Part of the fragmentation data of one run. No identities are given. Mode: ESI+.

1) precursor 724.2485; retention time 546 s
724.249:999 720.992:18 721.246:16 720.746:15 612.417:14 496.332:13 467.309:13 438.288:12 409.270:12 554.372:12 721.498:11 641.436:10 583.392:9 525.355:9 117.093:8 583.897:8 473.978:8 554.875:7 186.125:7 641.939:7 709.738:7 525.851:7 679.463:7 447.291:7 496.831:6 612.913:6 175.133:6 215.149:6 435.288:6

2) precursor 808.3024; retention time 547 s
808.302:999 805.052:62 805.306:50 771.778:40 804.799:37 805.553:30 793.794:26 117.091:23 496.329:22 804.554:20 797.296:20 794.050:18 793.539:18 186.123:18 794.292:17 772.029:16 467.302:16 175.132:15 805.801:15 583.394:14 642.425:14 438.287:14 554.368:14 771.526:13 525.352:13 157.122:13 115.077:12 641.438:12 760.769:12 761.010:12 761.266:12 790.299:11 403.247:11 576.389:11 528.018:11 794.536:11

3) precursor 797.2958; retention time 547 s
797.296:999 794.043:149 794.291:93 793.794:73 794.538:49 783.038:45 782.784:43 761.024:42 793.540:37 760.523:33 782.532:32 794.788:31 760.774:29 783.288:28 761.269:22 783.528:22 525.348:19 795.039:19 117.090:18 634.423:17 467.308:17 175.134:17 431.281:15 795.541:15 409.268:15 724.250:14 439.278:14 99.082:14 467.804:14 761.522:14 779.529:13 562.374:13 137.107:13 489.320:12 495.320:12 373.241:12

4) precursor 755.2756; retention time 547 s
735.257:999 753.761:726 735.503:645 753.519:636 724.247:581 483.988:489 117.091:464 583.395:464 735.758:413 724.498:402 157.122:399 425.944:393 496.326:377 233.174:369 175.134:361 371.240:360 395.251:355 503.667:350 736.002:343 473.981:341 454.966:336 522.683:336 215.144:330 493.665:323 735.004:323 438.291:313 753.265:313 373.240:309 435.286:305 525.351:304 627.413:298 351.225:295 447.293:292 424.272:278 380.750:275 409.270:275

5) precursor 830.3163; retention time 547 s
830.316:999 808.552:92 827.065:86 827.307:69 808.303:60 525.348:58 117.091:57 175.134:48 816.305:47 99.081:46 797.043:46 826.813:46 827.548:42 554.369:42 808.811:41 388.239:40 496.336:39 828.063:36 786.538:36 115.076:34 797.799:34 819.308:34 797.553:33 554.876:32 826.571:32 641.433:32 233.170:31 606.402:31 699.462:31 699.500:30 358.223:29 816.063:29 533.341:29 157.120:28 322.215:27 737.496:27

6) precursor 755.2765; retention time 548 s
735.508:999 753.767:684 735.253:670 117.092:579 735.754:579 438.288:483 753.516:481 724.500:459 753.262:451 435.288:447 724.249:437 409.267:424 445.291:422 474.312:416 525.355:399 464.970:392 415.940:367 522.679:359 373.237:351 496.328:348 175.132:341 425.944:341 215.146:332 612.414:332 583.904:328 735.007:321 484.320:319 387.250:313 411.272:313 511.340:307 503.665:299 453.292:297 738.512:294 542.030:293 157.121:292 488.654:284

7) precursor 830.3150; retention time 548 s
830.316:999 826.809:135 826.559:73 115.077:63 583.401:61 117.092:59 797.292:56 554.370:52 786.284:52 808.547:51 641.942:48 827.324:48 808.803:47 797.551:47 819.068:44 819.801:40 827.079:37 233.173:35 526.348:33 175.134:32 771.775:31 244.168:31 809.305:31 786.547:31 798.050:30 793.566:30 157.125:29 525.356:29 724.496:29 352.897:28 736.999:28 786.804:28 226.955:28 737.494:28 811.540:28 819.564:28

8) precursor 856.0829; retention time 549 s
856.082:999 852.834:146 819.308:121 852.571:99 852.328:92 117.089:91 841.574:86 853.084:86 115.077:83 841.825:81 841.077:72 496.332:70 797.535:63 819.048:61 226.947:56 819.585:52 853.578:50 845.062:50 583.912:48 133.084:46 841.338:46 554.865:45 431.284:44 796.547:44 525.349:43 795.528:43 438.286:43 467.305:42 761.011:42 837.349:42 548.019:38 679.452:38 771.786:38 447.297:37 591.378:36

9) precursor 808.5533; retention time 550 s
808.553:999 805.054:47 117.091:39 804.797:35 805.300:32 793.536:26 793.807:24 760.778:24 805.550:24 771.781:22 794.292:22 772.036:22 797.292:22 794.038:19 157.121:17 583.395:17 496.334:17 805.800:15 467.309:14 489.316:14 794.539:14 797.043:14 664.942:13 790.051:13 772.284:13 761.269:12 804.648:12 554.872:12 786.541:12 771.516:11 772.527:11 166.127:11 233.174:11 670.462:11 87.044:11

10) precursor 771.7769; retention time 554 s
226.952:999 771.777:416 362.928:396 430.915:263 158.964:123 294.941:81 498.900:72 566.888:66

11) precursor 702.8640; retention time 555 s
226.952:999 158.963:188 362.927:139 430.917:95 90.978:64 294.939:42

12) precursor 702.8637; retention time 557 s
226.952:999 158.965:217 362.923:157 90.976:83 294.939:68 430.924:65 227.955:41

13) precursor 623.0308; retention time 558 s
623.031:999 540.006:796 558.018:283 477.988:282 475.994:184 393.970:168 455.985:125 415.975:104 541.007:103 331.953:97 413.978:75 351.958:59 478.996:51 559.023:47 457.980:46 287.948:45 289.941:45 269.936:43 290.927:41

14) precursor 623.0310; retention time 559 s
623.033:999 540.005:865 477.989:301 558.017:263 393.972:164 455.989:144 475.993:139 415.972:101 413.978:99 541.011:88 331.954:63 351.958:62 457.982:54 287.946:49 289.942:45 290.927:45 353.954:44 333.949:44 311.947:37

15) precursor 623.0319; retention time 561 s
623.031:999 540.005:878 558.016:304 477.988:298 475.993:170 393.971:143 455.988:138 413.977:111 541.006:107 415.972:93 331.953:72 351.962:58 289.944:57 478.988:39 457.981:38

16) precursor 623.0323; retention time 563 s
623.032:999 540.007:731 477.988:295 558.016:240 475.992:181 393.971:178 455.987:143 413.978:101 331.954:99 415.973:90 541.006:90 351.961:65 457.985:51 289.942:43 559.020:42 329.959:40 269.937:39 478.987:39 125.993:36 291.938:35

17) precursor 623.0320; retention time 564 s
623.032:999 540.006:841 477.990:271 558.018:244 475.992:163 455.989:156 393.970:147 415.972:119 413.977:95 331.954:87 541.006:87 351.959:64 289.943:49 353.955:45 291.939:41 457.983:39 287.949:37 333.951:37 478.990:37 311.946:35 290.929:34

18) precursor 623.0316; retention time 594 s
623.032:999 540.005:765 477.989:271 558.017:234 393.970:158 475.993:146 455.988:139 413.977:103 415.972:100 541.009:91 331.954:75 351.960:56 289.944:46 457.982:37 478.986:35 291.939:34 290.928:33

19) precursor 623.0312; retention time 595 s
623.032:999 540.006:784 558.017:303 477.989:266 393.970:180 475.994:169 455.987:132 413.977:108 331.954:95 415.972:91 541.009:83 351.959:73 457.983:52 289.943:51 395.966:47 478.991:39

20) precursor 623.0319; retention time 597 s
623.032:999 540.006:815 477.989:315 558.015:258 475.993:191 393.971:184 455.988:156 413.977:117 415.972:112 541.008:99 331.955:96 351.960:71 457.983:62 289.943:54 373.964:36 559.014:36 478.989:35 353.956:35 395.966:34 291.939:34

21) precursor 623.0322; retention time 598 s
623.032:999 540.006:779 477.990:279 558.016:251 455.986:154 475.993:151 393.971:150 415.972:114 413.977:109 541.008:95 331.953:72 351.959:70 457.985:60 289.944:59 353.955:43 395.967:37 269.938:37 478.987:34 329.958:33

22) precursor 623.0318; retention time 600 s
623.032:999 540.006:805 477.989:306 558.016:277 475.992:186 393.971:165 455.987:154 415.970:105 541.008:101 413.978:89 331.953:83 351.958:76 457.981:43 478.987:40 353.955:40 291.938:37 289.944:36

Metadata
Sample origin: Escherichia coli
Mass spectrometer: impact HD
Extract: methanol-water (4:1)
Data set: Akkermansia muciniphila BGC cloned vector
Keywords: Gut microbiome, Akkermansia muciniphila
